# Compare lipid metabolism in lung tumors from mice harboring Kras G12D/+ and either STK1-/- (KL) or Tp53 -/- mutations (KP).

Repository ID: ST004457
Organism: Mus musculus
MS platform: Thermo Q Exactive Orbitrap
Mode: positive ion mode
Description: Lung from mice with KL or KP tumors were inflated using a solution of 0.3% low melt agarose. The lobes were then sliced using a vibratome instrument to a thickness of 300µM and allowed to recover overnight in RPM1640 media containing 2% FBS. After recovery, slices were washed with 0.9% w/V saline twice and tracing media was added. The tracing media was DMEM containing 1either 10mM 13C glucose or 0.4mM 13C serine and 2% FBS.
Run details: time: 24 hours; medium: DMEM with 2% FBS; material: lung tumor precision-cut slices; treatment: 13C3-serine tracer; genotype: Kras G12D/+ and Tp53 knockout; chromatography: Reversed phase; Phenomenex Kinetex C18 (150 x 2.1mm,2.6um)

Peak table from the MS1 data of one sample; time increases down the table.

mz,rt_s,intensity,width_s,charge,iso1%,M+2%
1185.778,647,5.3e6,9,1,62,35
1161.779,647,2.5e6,13,1,75,-
885.809,647,1.6e6,53,-,-,-
888.575,647,1.1e6,4,-,-,-
770.532,647,9.6e5,9,-,-,-
761.579,647,6.8e5,6,-,-,-
956.595,647,5.7e5,6,-,-,-
705.515,647,5.6e5,6,-,-,-
579.508,647,3.0e6,7,1,41,-
687.543,647,8.4e5,6,-,-,-
682.459,647,8.3e5,4,1,56,-
893.674,647,7.0e5,5,1,84,-
959.523,647,5.8e5,4,2,87,-
647.421,648,3.9e6,6,1,51,12
665.432,648,1.3e6,6,1,51,-
1141.753,648,9.0e5,13,-,-,-
738.510,648,7.4e5,6,-,-,-
1165.752,648,6.7e5,13,-,-,-
999.616,648,6.6e5,6,1,59,-
794.532,648,5.5e5,4,-,-,-
537.487,649,2.9e6,5,1,38,-
1223.795,649,2.8e6,9,1,64,-
1654.040,649,1.0e6,3,1,88,-
985.601,649,3.2e6,6,1,72,-
817.498,649,1.9e6,4,1,47,16
734.496,649,1.9e6,12,1,56,23
1590.027,649,8.7e5,3,1,85,-
943.591,649,8.5e5,6,1,80,-
909.548,650,2.7e6,6,1,54,17
1606.042,650,2.0e6,4,1,111,-
1630.041,650,1.4e6,5,1,110,-
1564.007,650,5.5e5,5,1,92,-
926.574,650,5.1e6,6,1,55,-
1155.769,650,3.3e6,11,-,-,-
650.521,650,2.9e6,5,1,19,-
801.551,650,2.2e6,4,1,65,17
828.563,650,1.7e6,4,1,44,-
1179.768,650,1.5e6,13,-,-,-
1566.025,650,1.5e6,3,1,67,50
1197.778,650,1.4e6,13,-,-,-
845.590,650,1.3e6,5,1,42,-
1582.041,650,1.2e6,4,1,125,70
806.565,650,1.2e6,6,1,35,-
965.695,650,9.4e5,5,1,59,-
951.616,650,9.3e5,5,-,-,-
1680.055,650,6.0e5,3,-,-,-
726.526,650,5.9e5,4,-,-,-
769.498,651,5.6e6,7,1,45,-
1542.025,651,5.5e6,4,1,94,52
1199.794,651,4.8e6,9,1,77,-
1176.798,651,2.1e6,8,1,48,18
1516.007,651,2.0e6,5,1,74,-
975.616,651,1.7e6,5,1,58,-
793.498,651,1.5e6,7,-,-,-
997.601,651,1.3e6,5,1,62,-
1559.051,651,1.1e6,4,1,127,57
1142.756,651,8.0e5,10,1,52,-
686.181,651,7.8e5,3,-,-,-
829.539,651,5.6e5,14,-,-,-
808.511,651,3.9e6,14,-,-,-
1511.053,651,3.0e6,4,1,84,53
809.542,651,1.7e6,5,1,58,17
729.505,651,1.2e6,5,1,64,-
1656.055,651,1.1e6,6,1,74,-
687.494,651,9.1e5,4,-,-,-
792.516,651,8.4e5,5,1,45,-
711.495,651,6.1e5,5,-,-,-
538.482,652,2.0e6,8,1,33,-
905.583,652,1.3e6,7,-,-,-
1535.053,652,1.3e6,4,1,104,-
1180.772,652,1.3e6,11,-,-,-
791.551,652,1.2e6,5,-,-,-
1449.015,652,1.2e6,4,1,99,-
1649.083,652,8.8e5,6,1,96,49
723.516,652,8.2e5,5,-,-,-
1136.766,652,7.8e5,4,1,40,-
1540.005,652,7.4e5,4,1,96,-
785.473,652,6.9e5,6,1,73,-
1247.793,652,6.4e5,5,-,-,-
1527.048,652,6.3e5,5,1,72,-
937.601,653,4.1e6,5,1,52,22
1632.056,653,3.2e6,5,1,94,51
1175.795,653,2.7e6,9,-,-,-
1156.772,653,2.5e6,10,-,-,-
1201.804,653,1.6e6,13,-,-,-
1000.710,653,9.7e5,6,1,83,-
1212.797,653,8.9e5,15,1,49,-
1354.974,653,8.8e5,5,1,92,43
794.502,653,6.9e5,7,-,-,-
510.487,653,5.6e5,9,-,-,-
973.601,653,3.6e6,6,1,70,-
1608.054,653,2.4e6,7,1,79,47
1366.963,653,9.2e5,10,1,76,46
783.547,653,6.4e5,3,-,-,-
725.558,653,6.2e5,4,1,59,-
1746.086,653,6.2e5,7,1,108,-
745.520,653,5.6e5,5,-,-,-
1249.809,653,5.5e5,6,1,77,-
949.602,654,2.5e6,6,1,46,-
910.579,654,2.1e6,5,1,58,-
768.517,654,1.5e6,5,1,56,-
1209.746,654,1.1e6,5,1,60,-
1195.761,654,9.5e5,7,1,74,-
1135.764,654,8.9e5,9,-,-,-
1243.750,654,8.0e5,6,-,-,-
863.627,654,8.0e5,5,-,-,-
806.532,654,5.7e5,5,-,-,-
785.543,654,2.9e6,6,1,51,-
976.710,654,1.9e6,5,1,60,18
761.543,654,1.9e6,6,1,35,-
844.614,654,7.1e5,6,-,-,-
690.505,655,3.1e6,13,1,40,-
566.417,655,2.7e6,6,1,32,-
1244.784,655,1.8e6,6,1,73,-
744.517,655,1.3e6,6,-,-,-
952.710,655,1.1e6,4,1,52,-
1145.784,655,9.8e5,13,-,-,-
517.446,655,5.5e5,37,-,-,-
862.624,655,1.7e6,6,-,-,-
907.530,655,1.1e6,9,1,69,-
800.521,655,6.5e5,5,-,-,-
783.533,655,6.3e5,3,-,-,-
868.569,655,5.6e5,7,-,-,-
763.521,656,5.0e6,11,-,-,-
811.521,656,4.9e6,10,1,37,9
878.798,656,4.8e6,45,-,-,-
760.511,656,4.6e6,13,1,68,31
787.521,656,4.1e6,16,-,-,-
1193.784,656,3.5e6,11,1,74,-
887.583,656,3.0e6,9,-,-,-
1171.763,656,1.8e6,7,1,85,-
1249.738,656,1.3e6,5,1,80,30
1226.812,656,1.3e6,6,1,41,-
714.505,656,1.2e6,7,1,72,-
1147.763,656,1.1e6,6,1,81,-
898.785,656,1.0e6,49,-,-,-
1024.677,656,1.0e6,6,1,56,-
1380.977,656,9.6e5,8,1,85,-
796.547,656,8.6e5,6,1,50,-
782.530,656,6.4e5,3,-,-,-
1011.617,656,5.9e5,5,-,-,-
1131.768,656,5.5e5,10,-,-,-
649.518,656,5.8e6,11,-,-,-
784.511,656,5.5e6,12,1,73,27
838.558,656,5.0e6,5,1,49,13
809.515,656,2.8e6,15,1,49,-
821.532,656,1.9e6,5,1,46,-
758.532,656,9.9e5,5,1,51,-
673.589,656,8.0e5,9,1,55,-
737.639,656,6.0e5,6,1,65,-
1209.779,657,2.2e6,6,1,93,-
776.521,657,1.4e6,7,1,54,-
735.516,657,8.0e5,5,1,40,-
875.788,657,4.4e6,48,-,-,-
563.503,657,4.0e6,6,1,43,10
757.574,657,2.8e6,5,1,44,10
752.542,657,1.5e6,5,-,-,-
677.692,658,2.0e6,5,1,49,-
788.525,658,1.6e6,9,1,26,-
1149.779,658,1.5e6,6,1,64,28
1167.768,658,1.1e6,5,1,65,-
897.584,658,8.8e5,4,-,-,-
990.956,658,5.6e6,5,1,74,27
987.617,658,1.7e6,5,1,54,-
698.319,658,9.6e5,4,1,44,-
708.701,658,7.4e5,5,1,50,-
964.620,658,7.0e5,5,-,-,-
715.654,658,6.1e5,18,-,-,-
749.531,659,1.6e6,4,1,47,-
676.528,659,1.5e6,4,1,48,-
731.520,659,1.3e6,5,1,52,-
705.553,659,1.1e6,5,1,43,-
819.514,659,9.4e5,4,1,52,-
549.535,659,6.8e5,4,-,-,-
828.558,659,3.0e6,6,1,42,-
811.532,659,2.8e6,6,-,-,-
713.510,659,1.8e6,5,-,-,-
888.590,659,1.0e6,8,1,57,-
637.518,660,2.3e6,6,1,44,-
914.575,660,2.1e6,4,1,41,-
675.324,660,1.1e6,4,-,-,-
794.532,660,5.8e5,5,-,-,-
886.579,660,5.0e6,9,-,-,-
873.584,660,1.7e6,5,1,67,24
834.527,660,1.1e6,10,-,-,-
1475.031,660,1.0e6,5,1,84,42
1425.016,660,9.6e5,5,1,82,38
936.546,660,6.0e5,5,-,-,-
1592.064,661,4.0e6,5,1,94,48
753.543,661,2.0e6,16,-,-,-
1451.031,661,1.7e6,6,1,133,52
897.548,661,1.1e6,5,1,66,-
891.535,661,1.1e6,4,1,52,-
1616.064,661,8.3e5,5,1,131,93
811.559,661,8.1e5,5,-,-,-
912.595,661,6.2e5,8,-,-,-
873.548,661,3.7e6,5,1,47,16
907.591,661,3.5e6,5,1,64,17
674.320,661,2.2e6,5,-,-,-
849.548,661,1.9e6,5,1,47,-
866.574,661,1.8e6,5,1,43,-
692.329,661,8.7e5,5,-,-,-
854.645,661,6.6e5,5,-,-,-
890.574,662,4.8e6,5,1,53,18
837.641,662,1.4e6,5,1,59,-
867.536,662,7.7e5,4,1,51,-
983.622,662,7.2e5,9,-,-,-
705.722,662,2.5e6,5,1,56,15
590.522,662,2.1e6,10,1,21,-
821.553,663,2.2e6,5,-,-,-
561.523,663,1.8e6,6,1,38,-
1016.973,663,1.6e6,6,1,75,-
1630.079,663,1.1e6,3,1,84,48
1595.079,663,1.0e6,6,-,-,-
754.546,663,8.1e5,9,-,-,-
1074.638,663,6.0e5,5,1,60,-
820.548,663,5.8e5,5,-,-,-
969.607,664,5.9e6,5,1,61,-
933.602,664,5.0e6,8,1,45,17
1223.795,664,3.2e6,5,1,91,-
748.547,664,3.0e6,12,-,-,-
731.738,664,3.0e6,4,1,50,-
696.474,664,1.8e6,6,1,63,-
862.579,664,1.0e6,5,1,67,-
1568.063,664,6.7e5,6,1,119,62
712.335,664,6.1e5,4,-,-,-
946.700,664,5.7e5,4,-,-,-
1401.016,664,4.7e6,4,1,71,32
981.606,664,1.1e6,5,1,60,-
949.699,664,1.1e6,5,1,60,-
1081.699,665,2.7e6,6,1,74,30
959.622,665,2.3e6,8,1,52,-
613.271,665,1.9e6,5,1,37,-
1181.783,665,1.7e6,5,1,65,-
948.026,665,7.3e5,5,2,58,-
658.525,665,6.8e5,9,-,-,-
706.345,665,6.2e5,3,-,-,-
1584.056,665,5.6e5,5,-,-,-
1446.026,665,3.8e6,4,1,78,35
745.498,665,3.5e6,5,1,40,-
1560.057,665,3.3e6,4,1,92,46
1065.704,665,3.3e6,5,1,57,23
749.551,665,1.5e6,10,1,52,-
1606.081,665,1.2e6,4,1,97,51
826.558,665,8.2e5,5,-,-,-
1577.084,665,7.6e5,3,1,73,-
636.459,665,7.6e5,6,-,-,-
982.567,665,7.5e5,4,-,-,-
1463.054,665,5.4e5,3,1,84,-
649.401,666,1.5e6,5,1,56,-
688.335,666,1.3e6,6,1,47,-
984.715,666,1.3e6,4,1,65,-
1141.753,666,7.5e5,7,1,86,-
1188.795,666,6.2e5,25,-,-,-
1175.795,666,5.2e6,5,1,67,38
612.592,666,4.2e6,20,1,40,-
805.537,666,3.2e6,5,-,-,-
823.547,666,2.4e6,5,1,47,-
793.548,666,2.2e6,4,1,49,17
929.837,666,1.9e6,61,-,-,-
776.522,666,1.6e6,5,-,-,-
1179.769,666,1.5e6,8,1,102,-
772.547,666,1.4e6,9,1,42,-
1237.811,666,8.7e5,14,1,71,-
1160.803,666,8.7e5,6,1,44,-
1212.797,666,8.3e5,9,-,-,-
947.523,666,6.4e5,5,-,-,-
948.330,666,6.4e5,10,1,48,-
589.518,667,4.8e6,10,-,-,-
957.604,667,3.0e6,12,1,62,-
925.602,667,2.9e6,5,1,64,19
840.574,667,2.7e6,5,1,51,-
802.537,667,2.7e6,7,1,48,-
921.607,667,1.7e6,5,1,49,-
709.609,667,1.4e6,6,-,-,-
1424.068,667,9.9e5,4,1,72,-
1674.089,667,9.6e5,5,1,112,57
732.553,667,7.8e5,10,1,45,-
736.548,667,6.2e5,5,-,-,-
722.648,667,5.5e5,9,-,-,-
1033.734,667,5.0e6,4,1,56,18
657.234,667,3.3e6,6,1,23,-
960.716,667,2.5e6,5,1,75,-
778.558,667,2.3e6,5,1,48,-
761.532,667,1.3e6,5,-,-,-
960.531,667,1.3e6,4,2,111,-
572.431,667,1.1e6,8,1,48,-
802.558,667,1.1e6,5,1,44,-
531.462,667,1.0e6,41,-,-,-
536.277,667,7.7e5,5,-,-,-
895.569,667,6.1e5,3,-,-,-
817.578,668,1.7e6,5,1,21,-
512.276,668,1.5e6,4,-,-,-
799.548,668,1.4e6,5,1,50,-
757.536,668,1.3e6,8,1,47,-
723.539,668,1.2e6,5,-,-,-
1263.829,668,7.7e5,5,1,78,-
776.550,668,6.8e5,7,-,-,-
899.564,668,6.1e5,3,-,-,-
882.781,668,6.0e5,14,-,-,-
1249.810,668,5.7e5,7,-,-,-
1119.768,668,5.4e5,7,-,-,-
1024.677,668,4.5e6,5,1,55,27
769.548,668,4.4e6,4,1,45,-
1155.769,668,3.8e6,8,1,64,34
1229.772,668,2.4e6,5,1,69,34
786.527,668,1.6e6,12,-,-,-
948.625,668,1.3e6,6,1,42,-
639.535,668,1.0e6,6,1,27,-
530.287,668,9.4e5,5,-,-,-
916.585,668,7.8e5,10,-,-,-
1032.727,668,7.5e5,4,-,-,-
995.623,668,6.6e5,4,-,-,-
659.511,669,1.5e6,5,1,41,-
583.508,669,1.2e6,7,-,-,-
789.536,669,1.2e6,8,1,77,44
888.594,669,1.2e6,4,1,37,-
954.606,669,7.7e5,6,-,-,-
739.525,669,1.6e6,7,-,-,-
1472.040,669,1.5e6,4,1,90,45
1427.033,669,1.5e6,6,1,106,-
1040.572,669,1.0e6,6,1,68,-
852.575,669,7.1e5,5,-,-,-
1132.772,669,6.4e5,5,-,-,-
1250.814,669,5.4e5,5,-,-,-
1193.784,670,5.2e6,7,-,-,-
1586.073,670,2.0e6,4,1,103,59
1450.083,670,1.6e6,4,1,79,32
544.303,670,7.7e5,4,-,-,-
1620.094,670,7.6e5,3,1,53,-
962.727,670,7.6e5,6,1,53,-
1045.527,670,7.0e5,4,1,65,-
771.513,670,5.9e6,5,1,52,10
679.448,670,3.2e6,5,1,54,14
810.528,670,2.2e6,14,-,-,-
971.623,670,1.6e6,5,1,65,-
939.617,670,1.4e6,4,1,58,-
698.556,670,9.0e5,8,-,-,-
1458.051,670,6.1e5,5,-,-,-
713.509,670,5.5e5,6,-,-,-
708.552,671,2.7e6,6,1,61,-
1225.811,671,2.3e6,5,1,78,-
1515.085,671,2.2e6,3,1,83,40
1520.039,671,1.2e6,3,1,76,47
931.610,671,1.2e6,2,-,-,-
1194.788,671,3.9e6,7,-,-,-
721.584,671,3.3e6,5,-,-,-
808.559,671,2.8e6,13,-,-,-
1612.089,671,2.1e6,5,1,76,49
1133.784,671,1.1e6,8,1,78,-
736.511,671,8.9e5,5,1,74,-
787.531,671,8.5e5,4,-,-,-
832.565,671,7.0e5,7,-,-,-
1429.035,671,6.4e5,5,-,-,-
973.506,671,5.9e5,3,-,-,-
726.504,672,3.3e6,6,1,50,-
1660.088,672,3.1e6,3,1,95,55
1408.037,672,3.0e6,5,1,111,48
1283.925,672,6.3e5,7,1,85,-
723.591,672,5.8e5,4,-,-,-
897.621,672,1.7e6,5,1,58,-
1677.117,672,9.9e5,3,1,88,62
1158.786,672,8.4e5,8,-,-,-
746.532,672,7.9e5,4,-,-,-
968.551,672,7.6e5,3,-,-,-
763.559,672,7.6e5,4,-,-,-
875.563,672,5.8e5,4,-,-,-
1636.088,673,3.8e6,4,1,93,61
1213.810,673,2.4e6,14,1,76,-
933.546,673,1.8e6,4,1,61,-
876.791,673,1.6e6,46,-,-,-
1202.813,673,1.4e6,7,-,-,-
615.534,673,1.4e6,5,1,41,-
1653.106,673,9.2e5,14,1,105,70
622.479,673,7.9e5,4,-,-,-
792.553,673,5.7e5,6,-,-,-
784.584,673,5.7e5,5,-,-,-
830.553,673,5.3e6,8,-,-,-
677.558,673,3.2e6,6,1,44,33
1172.801,673,2.8e6,8,-,-,-
999.617,673,2.8e6,6,1,72,38
1145.784,673,2.1e6,7,1,75,-
722.587,673,2.0e6,5,-,-,-
854.554,673,1.7e6,15,-,-,-
847.569,673,1.0e6,5,-,-,-
809.562,673,6.3e5,11,-,-,-
1016.632,673,6.2e5,4,-,-,-
774.563,674,5.0e6,6,1,38,14
662.475,674,1.9e6,8,1,46,-
945.594,674,1.6e6,5,-,-,-
973.633,674,5.5e5,12,-,-,-
1591.079,675,1.3e6,6,1,95,-
1664.111,675,9.4e5,9,-,-,-
1477.046,675,8.4e5,9,1,91,-
917.611,675,6.7e5,4,1,74,-
1754.135,675,5.9e5,4,-,-,-
1171.795,675,5.3e6,8,-,-,-
1791.148,675,2.4e6,5,1,134,56
583.323,675,2.3e6,6,1,33,-
1189.810,675,1.4e6,12,-,-,-
